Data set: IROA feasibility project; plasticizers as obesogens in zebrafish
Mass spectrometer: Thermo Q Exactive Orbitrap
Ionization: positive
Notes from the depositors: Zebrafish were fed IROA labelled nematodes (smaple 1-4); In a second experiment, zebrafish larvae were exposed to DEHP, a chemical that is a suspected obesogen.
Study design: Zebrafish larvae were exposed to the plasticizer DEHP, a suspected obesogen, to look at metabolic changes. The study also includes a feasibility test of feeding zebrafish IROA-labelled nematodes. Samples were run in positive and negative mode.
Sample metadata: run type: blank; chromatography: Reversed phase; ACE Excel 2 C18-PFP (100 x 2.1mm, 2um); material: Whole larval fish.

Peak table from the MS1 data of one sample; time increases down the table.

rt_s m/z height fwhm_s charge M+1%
443 139.123 8.9e4 2 - -
443 193.141 5.0e4 3 - -
443 199.128 4.9e4 4 2 22
443 142.159 4.2e4 2 - -
443 102.063 3.5e4 4 - -
443 90.549 8.3e4 3 - -
443 152.107 4.0e4 2 - -
444 225.109 9.7e4 19 - -
444 155.090 5.2e4 2 - -
444 302.195 1.1e5 2 1 15
444 222.148 1.3e5 2 1 12
444 198.120 5.4e4 11 - -
444 127.075 4.0e4 4 - -
446 96.526 5.6e4 81 - -
446 83.517 4.8e4 34 - -
447 113.096 1.4e5 2 1 7
447 314.179 5.1e4 2 - -
447 319.136 4.1e4 2 - -
448 109.022 7.9e4 52 - -
448 218.984 5.3e4 81 - -
448 97.534 3.8e4 34 - -
448 90.548 9.2e4 12 - -
448 228.133 4.4e4 2 - -
448 188.101 3.6e4 2 - -
449 147.031 4.8e4 205 - -
449 97.065 3.9e4 5 - -
449 90.507 5.7e4 2 - -
450 299.146 4.5e4 2 - -
450 102.062 4.5e4 5 - -
450 172.133 1.2e5 2 1 10
450 90.550 8.2e4 6 - -
450 83.536 8.2e4 2 - -
450 90.521 1.0e5 9 - -
450 156.966 6.6e4 106 - -
451 170.081 1.2e5 2 - -
451 83.037 6.3e4 4 - -
451 288.166 5.4e4 2 - -
451 197.078 2.0e5 2 1 9
451 90.504 8.7e4 10 - -
451 157.086 6.1e4 3 - -
451 99.044 9.3e4 2 - -
451 180.102 5.0e4 2 - -
451 131.534 3.6e4 2 - -
451 136.544 3.6e4 2 - -
451 146.151 3.6e4 2 3 33
452 130.509 4.9e4 45 - -
452 246.144 4.3e4 2 - -
452 114.497 3.7e4 12 - -
452 125.059 6.9e4 3 - -
452 349.183 1.1e5 2 1 14
452 327.200 9.9e4 2 1 16
452 239.125 5.4e4 2 - -
452 83.536 9.6e4 6 - -
452 159.065 6.6e4 2 - -
453 171.065 9.9e4 2 - -
453 103.032 6.3e4 40 - -
453 191.030 4.6e4 2 - -
453 123.554 7.3e4 9 - -
453 90.506 6.9e4 3 - -
453 77.999 6.4e4 11 - -
453 213.012 3.6e4 2 - -
453 228.133 3.3e5 2 - -
453 220.116 1.8e5 2 1 12
453 138.122 1.5e5 2 - -
453 216.134 4.8e4 2 - -
453 142.164 6.1e4 2 - -
453 313.162 5.5e4 2 - -
454 116.107 5.0e4 3 - -
454 150.120 7.8e4 9 - -
454 151.086 7.0e4 2 - -
454 174.113 3.5e4 2 - -
455 83.037 6.5e4 5 - -
455 156.102 3.8e4 2 - -
455 215.125 8.9e4 4 - -
455 166.144 8.4e4 9 - -
455 194.175 1.6e5 9 1 10
455 187.126 6.7e4 979 - -
455 243.182 5.3e4 4 2 38
455 131.106 1.3e5 9 1 8
455 117.091 1.0e5 8 - -
455 90.550 7.3e4 4 - -
455 230.150 5.0e4 2 - -
456 172.102 1.2e5 10 1 11
456 135.062 4.2e4 8 - -
456 73.065 1.3e5 12 - -
456 83.037 5.7e4 3 - -
456 209.078 2.2e5 2 1 9
456 204.122 1.0e5 2 1 13
456 154.052 6.8e4 2 - -
456 109.065 5.9e4 2 - -
456 187.097 4.5e4 2 - -
456 232.154 3.7e4 2 - -
457 225.052 4.9e4 2 - -
457 83.517 5.2e4 10 - -
457 102.060 5.2e4 6 - -
457 171.065 5.6e4 2 - -
458 272.159 1.8e5 2 - -
458 264.141 1.5e5 2 1 21
458 195.099 8.8e4 2 - -
458 155.106 5.2e4 2 - -
458 90.505 8.3e4 6 - -
458 102.007 4.8e4 4 - -
458 83.536 9.1e4 1 - -
458 257.147 5.5e4 1 - -
458 313.162 1.9e5 2 1 13
458 75.029 5.7e4 1 - -
458 81.014 4.5e4 13 - -
458 100.533 4.4e4 5 - -
458 90.020 4.1e4 1 - -
458 285.130 3.6e4 1 - -
458 72.009 3.5e4 62 - -
459 76.030 1.9e5 1 - -
459 99.014 1.1e5 43 - -
459 209.202 5.9e4 1 - -
459 90.507 5.8e4 4 - -
459 171.006 5.3e4 41 - -
459 163.115 4.9e4 2 - -
459 117.066 4.7e4 2 - -
459 99.557 4.6e4 4 - -
459 292.067 1.8e5 2 - -
459 395.410 1.4e5 49 1 24
459 229.092 8.3e4 2 - -
459 108.518 7.6e4 4 - -
459 252.078 7.5e4 2 - -
459 129.979 6.8e4 425 - -
459 358.205 5.6e4 2 - -
459 154.114 3.3e5 2 - -
459 246.072 2.9e5 2 - -
459 415.224 2.9e5 1 1 35
459 168.571 2.3e5 2 - -
459 132.809 2.2e5 66 - -
459 146.091 1.8e5 2 - -
459 82.022 1.6e5 59 - -
459 75.030 1.4e5 1 - -
459 224.112 1.2e5 2 - -
459 260.098 1.2e5 2 - -
459 461.188 8.8e4 1 - -
459 91.542 6.3e4 2 - -
459 130.966 3.3e5 185 - -
459 134.093 2.7e5 2 - -
459 76.030 2.6e5 1 - -
459 148.057 2.4e5 2 - -
459 119.071 2.3e5 2 - -
459 430.258 2.0e5 2 - -
459 147.100 1.8e5 2 - -
459 181.097 1.8e5 2 - -
459 108.536 1.7e5 3 - -
459 117.057 1.6e5 2 - -
459 200.103 1.6e5 2 - -
459 453.241 1.5e5 1 - -
459 144.048 1.4e5 1 - -
459 124.083 1.4e5 2 - -
459 422.237 1.2e5 1 - -
459 445.222 1.2e5 2 - -
459 164.561 1.1e5 1 2 16
459 138.091 9.8e4 2 - -
459 469.206 7.8e4 2 - -
459 173.079 7.4e4 1 - -
459 256.088 7.3e4 2 - -
459 70.514 6.8e4 34 - -
459 300.086 3.4e5 3 - -
459 163.095 2.6e5 2 - -
459 153.106 2.5e5 2 - -
459 89.507 2.3e5 19 - -
459 153.054 2.3e5 2 2 17
459 197.102 2.0e5 2 - -
459 232.130 1.9e5 2 - -
459 235.106 1.3e5 2 - -
459 248.124 9.9e4 1 - -
459 152.098 8.0e4 1 - -
459 100.529 7.4e4 3 - -
460 126.990 1.2e5 4 - -
460 168.121 9.7e4 1 - -
460 268.127 9.7e4 1 - -
460 154.087 7.2e4 2 - -
460 189.077 7.1e4 1 - -
460 119.090 1.2e5 3 - -
460 227.129 1.1e5 2 - -
460 193.143 8.0e4 3 - -
460 211.117 8.0e4 2 - -
460 84.081 5.3e4 4 - -
460 84.057 5.1e4 2 - -
460 253.084 4.4e4 2 - -
460 113.036 1.0e5 2 - -
460 125.059 9.7e4 7 - -
460 168.093 7.0e4 2 - -
460 173.030 6.9e4 148 - -
460 285.130 5.5e4 1 - -
460 111.541 2.8e5 3 - -
460 225.109 4.2e4 2 - -
460 195.993 5.2e4 28 - -
460 97.029 5.1e4 2 - -
460 99.505 4.8e4 3 - -
460 87.004 3.6e4 1 - -
461 98.014 1.0e5 194 - -
461 299.146 7.1e4 1 - -
461 99.558 4.0e4 2 - -
461 130.008 3.8e4 9 - -
461 101.528 2.3e5 5 - -
461 198.710 2.2e5 74 2 15
461 257.147 5.8e4 1 - -
461 99.526 3.9e4 2 - -
461 156.042 2.7e5 27 1 8
461 83.037 6.9e4 3 - -
461 281.135 1.1e5 2 - -
462 195.099 4.5e4 6 - -
462 90.549 9.0e4 3 - -
462 388.252 2.8e5 2 1 17
462 124.076 2.4e5 2 1 7
462 197.115 8.5e4 2 - -
462 371.226 6.6e4 2 1 18
463 272.159 2.1e5 2 - -
463 264.141 1.6e5 2 1 21
463 139.111 1.3e5 2 1 9
463 91.524 1.2e5 167 - -
463 393.207 6.9e4 2 1 23
463 330.176 5.3e4 2 - -
463 215.125 1.3e5 3 - -
463 90.503 9.3e4 5 - -
463 329.157 8.8e4 4 1 14
464 299.163 6.7e4 2 - -
464 220.116 6.3e4 2 - -
464 228.133 1.1e5 2 - -
464 190.074 3.9e4 2 - -
464 195.968 3.9e4 27 - -
464 102.006 5.6e4 5 - -
464 83.037 6.8e4 2 - -
464 146.154 4.1e4 2 - -
465 239.088 5.0e4 2 - -
465 111.117 2.3e5 2 1 9
465 281.135 8.2e4 2 1 16
466 157.086 8.4e4 3 1 7
466 179.068 8.4e4 2 - -
466 119.001 6.5e4 27 - -
466 97.065 5.8e4 3 - -
466 223.093 5.3e4 3 - -
466 174.113 4.8e4 2 - -
466 145.086 1.3e5 2 - -
466 127.075 1.3e5 2 - -
466 83.037 6.8e4 3 - -
466 90.507 6.2e4 12 - -
467 83.537 8.6e4 2 - -
467 115.075 1.2e5 3 1 9
467 77.999 6.2e4 13 - -
467 102.006 5.3e4 2 - -
467 243.183 1.5e5 5 2 31
467 253.140 9.7e4 2 1 16
467 157.170 3.6e4 68 - -
468 90.549 9.5e4 8 - -
468 73.532 6.3e4 12 - -
468 239.125 3.7e4 2 - -
468 204.138 4.0e4 3 - -
469 257.141 2.1e5 2 - -
469 232.116 1.9e5 2 1 17
469 402.232 4.6e4 2 - -
469 224.127 3.8e4 3 - -
470 88.521 3.6e4 27 - -
470 133.046 3.9e4 2 - -
471 127.075 1.1e5 3 - -
471 193.083 5.1e4 2 - -
471 153.091 8.3e4 2 - -
471 230.125 3.8e4 2 - -
471 143.070 9.2e4 3 - -
471 141.044 7.9e4 2 - -
471 253.127 6.2e4 2 2 29
472 432.280 2.0e5 2 1 21
472 129.536 4.4e4 2 - -
472 437.236 4.3e4 2 - -
472 415.251 3.9e4 2 - -
472 267.120 2.9e5 2 1 14
472 262.165 4.0e4 2 - -
472 155.154 1.6e5 4 1 14
472 227.128 1.4e5 2 - -
472 297.129 8.0e4 3 1 14
472 283.093 5.4e4 2 - -
472 204.122 2.7e5 2 1 10
472 187.097 8.5e4 2 - -
472 225.052 7.4e4 2 - -
472 109.065 5.0e4 3 - -
472 154.052 4.7e4 2 - -
472 142.544 3.6e4 2 - -
473 232.155 1.2e5 2 1 13
473 90.505 8.8e4 13 - -
473 70.514 4.0e4 4 - -
473 208.133 4.8e4 2 - -
473 221.170 4.7e4 6 2 41
473 102.062 5.3e4 4 - -
473 201.124 5.0e4 2 - -
473 357.130 4.8e4 2 - -
474 255.943 3.8e4 26 - -
474 183.082 3.6e4 2 - -
474 159.557 2.0e5 2 2 13
474 89.507 2.0e5 14 - -
474 281.135 9.6e4 2 1 13
474 341.157 8.9e4 2 1 21
474 171.065 6.3e4 2 - -
474 323.085 6.3e4 2 - -
474 223.093 6.2e4 4 - -
474 108.536 5.4e4 2 - -
474 157.055 4.5e4 2 - -
474 148.048 4.2e4 1 - -
474 241.143 4.0e4 2 - -
474 139.043 3.9e4 1 - -
474 197.100 1.4e5 2 - -
474 141.072 5.6e4 17 - -
474 177.567 4.1e4 2 - -
474 309.130 8.7e4 2 - -
474 239.125 8.2e4 2 - -
474 183.101 7.4e4 6 1 18
474 186.019 6.8e4 27 - -
474 211.117 4.7e4 2 - -
475 215.126 5.8e4 2 - -
475 218.984 5.2e4 50 - -
475 89.507 1.8e5 2 - -
475 102.008 5.3e4 3 - -
476 206.102 4.7e4 2 - -
476 155.041 4.2e4 2 - -
476 83.517 5.8e4 18 - -
476 237.109 3.5e4 3 - -
476 90.550 7.3e4 2 - -
477 173.081 8.6e4 2 - -
477 227.130 7.3e4 2 - -
477 292.150 7.1e4 2 - -
477 284.133 4.2e4 2 - -
477 155.070 4.0e4 3 - -
477 186.112 3.5e4 2 - -
477 193.974 3.5e4 25 - -
477 127.075 8.4e4 4 - -
477 225.109 6.8e4 2 - -
478 213.109 4.8e4 2 - -
479 267.120 3.0e5 2 1 16
479 337.088 6.4e4 3 1 21
479 309.130 6.3e4 2 1 16
479 245.137 5.3e4 2 - -
479 262.165 3.7e4 2 - -
479 251.125 3.6e4 2 - -
479 96.526 4.9e4 13 - -
479 94.521 4.9e4 27 - -
479 283.094 3.8e4 2 - -
479 211.094 1.2e5 2 1 11
479 476.305 1.1e5 2 1 25
480 218.100 4.1e4 2 - -
480 251.088 5.5e4 2 - -
480 226.118 9.3e4 2 - -
480 297.130 3.7e4 2 - -
481 256.129 7.8e4 2 - -
481 77.999 5.7e4 3 - -
481 70.514 4.4e4 2 - -
481 98.984 1.9e5 127 - -
481 83.517 5.9e4 4 - -
481 225.073 5.4e4 3 - -
481 248.111 4.1e4 2 - -
482 90.521 9.8e4 8 - -
482 102.006 6.0e4 2 - -
482 86.060 4.4e4 4 - -
482 268.123 3.7e4 2 - -
482 287.089 3.5e4 2 - -
482 89.507 1.9e5 8 - -
482 177.100 1.7e5 2 1 8
482 227.128 1.4e5 2 - -
482 271.115 1.1e5 2 1 14
482 90.503 9.7e4 5 - -
482 144.021 8.5e4 3 - -
482 262.165 6.0e4 2 - -
482 283.094 3.9e4 2 - -
482 133.144 3.6e4 25 - -
482 149.023 3.1e5 3 1 9
482 115.075 1.2e5 3 1 10
482 167.033 1.1e5 3 - -
482 128.107 6.7e4 3 - -
482 200.175 6.3e4 2 - -
482 99.044 1.6e5 2 - -
482 216.133 7.9e4 2 - -
482 182.107 7.9e4 5 - -
482 240.133 7.0e4 2 - -
482 220.153 5.8e4 2 - -
482 228.133 5.0e4 2 - -
482 208.116 4.0e4 2 - -
482 232.116 3.8e4 2 - -
483 157.086 1.2e5 3 1 10
483 229.146 1.2e5 2 1 24
483 239.088 1.3e5 2 1 13
483 111.522 5.7e4 28 - -
483 70.514 5.1e4 9 - -
483 130.509 4.8e4 28 - -
483 136.112 3.6e4 2 - -
484 152.947 5.3e4 26 - -
484 185.080 5.3e4 3 - -
484 83.517 5.4e4 2 - -
484 106.029 3.5e4 26 - -
484 73.532 6.5e4 19 - -
485 102.008 5.7e4 3 - -
485 97.534 5.5e4 26 - -
485 89.507 2.2e5 3 - -
485 114.073 1.8e5 77 - -
485 253.140 9.6e4 2 1 16
485 309.130 9.2e4 4 1 16
485 209.120 5.7e4 2 - -
485 236.130 6.2e4 4 - -
485 232.122 6.1e4 2 2 27
